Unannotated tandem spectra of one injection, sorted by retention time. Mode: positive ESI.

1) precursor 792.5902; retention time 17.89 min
# vs (70-100%)
211.883 211.897
# s (30-70%)
211.906
# m (10-30%)
211.915 211.923 211.931
# w (0-10%)
68.081 185.093 211.940 286.825 368.957 657.683 679.244 759.480

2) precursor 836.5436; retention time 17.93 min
# vs (70-100%)
142.948
# s (30-70%)
777.596
# m (10-30%)
618.516 653.603
# w (0-10%)
86.097 184.074 651.532

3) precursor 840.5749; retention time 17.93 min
# vs (70-100%)
546.789
# s (30-70%)
184.074
# m (10-30%)
528.777 644.764 712.568
# w (0-10%)
65.070 81.045 155.821 185.077 258.223 437.503 451.375 480.730 677.700 781.516

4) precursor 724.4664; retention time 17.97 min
# vs (70-100%)
211.895
# s (30-70%)
211.880 211.906 211.916 211.925
# m (10-30%)
211.934 211.943
# w (0-10%)
62.920 62.958 70.896 85.094 106.956 211.870 257.279 318.841 394.757 398.049 468.762

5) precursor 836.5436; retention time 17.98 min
# vs (70-100%)
777.596
# s (30-70%)
142.948
# m (10-30%)
86.097 184.073 618.515 651.532 653.604 712.630
# w (0-10%)
776.589

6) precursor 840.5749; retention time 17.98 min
# vs (70-100%)
546.789
# s (30-70%)
184.073 644.766
# m (10-30%)
528.779 626.753 712.561
# w (0-10%)
185.077

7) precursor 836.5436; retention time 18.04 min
# vs (70-100%)
777.596
# s (30-70%)
653.603
# m (10-30%)
142.948 184.073 712.598
# w (0-10%)
86.097 651.532 711.536 776.593

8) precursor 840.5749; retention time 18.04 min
# vs (70-100%)
546.789
# s (30-70%)
184.073
# m (10-30%)
528.776 626.754 644.765 712.533
# w (0-10%)
185.077 507.406 608.743

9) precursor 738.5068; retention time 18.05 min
# vs (70-100%)
142.948 211.926
# s (30-70%)
211.882 211.901 211.914 211.936
# w (0-10%)
82.998 125.949 128.939 159.200 208.081 211.947 275.241 347.939 365.125 618.518

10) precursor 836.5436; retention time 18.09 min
# vs (70-100%)
777.597
# s (30-70%)
653.604
# m (10-30%)
651.532 712.075
# w (0-10%)
86.097 98.007 114.130 142.948 173.124 184.073 217.230 244.926 286.938 312.029 441.341 453.353 776.588

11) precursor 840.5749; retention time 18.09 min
# vs (70-100%)
546.789
# s (30-70%)
184.073
# m (10-30%)
528.778 626.754 644.764 712.048

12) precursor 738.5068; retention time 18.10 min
# vs (70-100%)
142.948
# m (10-30%)
711.990
# w (0-10%)
144.935 202.041 214.034 551.637 618.513

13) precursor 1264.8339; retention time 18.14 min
# vs (70-100%)
211.886 491.410 505.425
# s (30-70%)
211.904 211.917 211.927 480.842
# m (10-30%)
211.939 578.818
# w (0-10%)
109.089 167.007 211.870 211.952 373.939 874.502

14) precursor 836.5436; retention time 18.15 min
# vs (70-100%)
777.595
# s (30-70%)
142.948 653.605
# m (10-30%)
184.074 712.039
# w (0-10%)
127.978 143.169 154.939 353.026 662.527 776.592 795.694

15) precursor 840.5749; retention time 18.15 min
# vs (70-100%)
546.788
# m (10-30%)
184.074 528.777 626.754 644.765
# w (0-10%)
711.961 712.025

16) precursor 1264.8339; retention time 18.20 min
# vs (70-100%)
491.409 505.425
# s (30-70%)
480.842
# m (10-30%)
717.080
# w (0-10%)
172.072 301.283 507.719 578.818 1044.526

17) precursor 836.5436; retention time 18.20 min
# vs (70-100%)
777.595
# s (30-70%)
142.948 653.600
# m (10-30%)
184.073 651.532 712.620
# w (0-10%)
60.072 65.004 86.097 95.887 115.046 139.171 203.183 233.261 329.900 625.404 712.555 787.047

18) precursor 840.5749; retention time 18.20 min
# vs (70-100%)
546.788
# m (10-30%)
184.073 528.779 626.754 644.765
# w (0-10%)
712.563

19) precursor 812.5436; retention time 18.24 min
# vs (70-100%)
211.925
# s (30-70%)
184.073 211.892 211.913 211.936
# m (10-30%)
211.873 518.794 627.534
# w (0-10%)
62.976 179.938 200.850 304.709 806.799

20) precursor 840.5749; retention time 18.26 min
# vs (70-100%)
546.788
# m (10-30%)
184.073 528.776 626.756 644.765
# w (0-10%)
712.450

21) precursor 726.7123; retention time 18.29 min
# vs (70-100%)
211.918 211.930
# s (30-70%)
211.892
# w (0-10%)
68.966 93.908 115.975 121.995 211.866 266.095 306.182 317.865 380.803 518.235

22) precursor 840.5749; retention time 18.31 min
# vs (70-100%)
546.788
# s (30-70%)
211.927
# m (10-30%)
184.074 528.777 626.756 644.764
# w (0-10%)
211.940

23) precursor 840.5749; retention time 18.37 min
# vs (70-100%)
546.788
# m (10-30%)
184.073 528.777 644.764
# w (0-10%)
626.754 712.562

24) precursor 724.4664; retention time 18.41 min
# vs (70-100%)
211.918 211.931
# w (0-10%)
55.049 57.954 106.986 211.872 211.883 275.920 342.996 394.374 451.725 529.656

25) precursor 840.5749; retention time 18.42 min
# vs (70-100%)
546.788
# m (10-30%)
184.074 528.778 644.766
# w (0-10%)
626.753 712.593

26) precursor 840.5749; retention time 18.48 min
# vs (70-100%)
546.788
# m (10-30%)
528.779 626.753 644.764
# w (0-10%)
184.073 712.588

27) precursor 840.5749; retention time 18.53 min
# vs (70-100%)
546.789
# m (10-30%)
528.778 644.765
# w (0-10%)
184.073 626.753

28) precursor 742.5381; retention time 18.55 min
# vs (70-100%)
546.788
# s (30-70%)
528.778
# m (10-30%)
510.766
# w (0-10%)
712.609 712.677

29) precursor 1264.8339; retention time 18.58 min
# vs (70-100%)
211.929
# s (30-70%)
211.917 480.840 491.409 505.423
# m (10-30%)
211.888 211.909 578.819
# w (0-10%)
184.073 212.218 215.180 219.159 236.004 275.015 573.932 659.625 682.580

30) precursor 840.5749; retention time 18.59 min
# vs (70-100%)
546.788
# m (10-30%)
528.777 626.753 644.765 711.967
# w (0-10%)
184.073

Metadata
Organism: Saccharomyces cerevisiae
Instrument: Q Exactive
This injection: method: LC-MS PRM, Q Exactive HF, C18 reverse phase; material: yeast lipid extract spiked with target lipid standards
Data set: MetaboLights MTBLS1376 - GNPS LipidCreator workbench to probe the lipidomic landscape - Targeted lipidomics analysis of S. cerevisiae to determine true and false identification
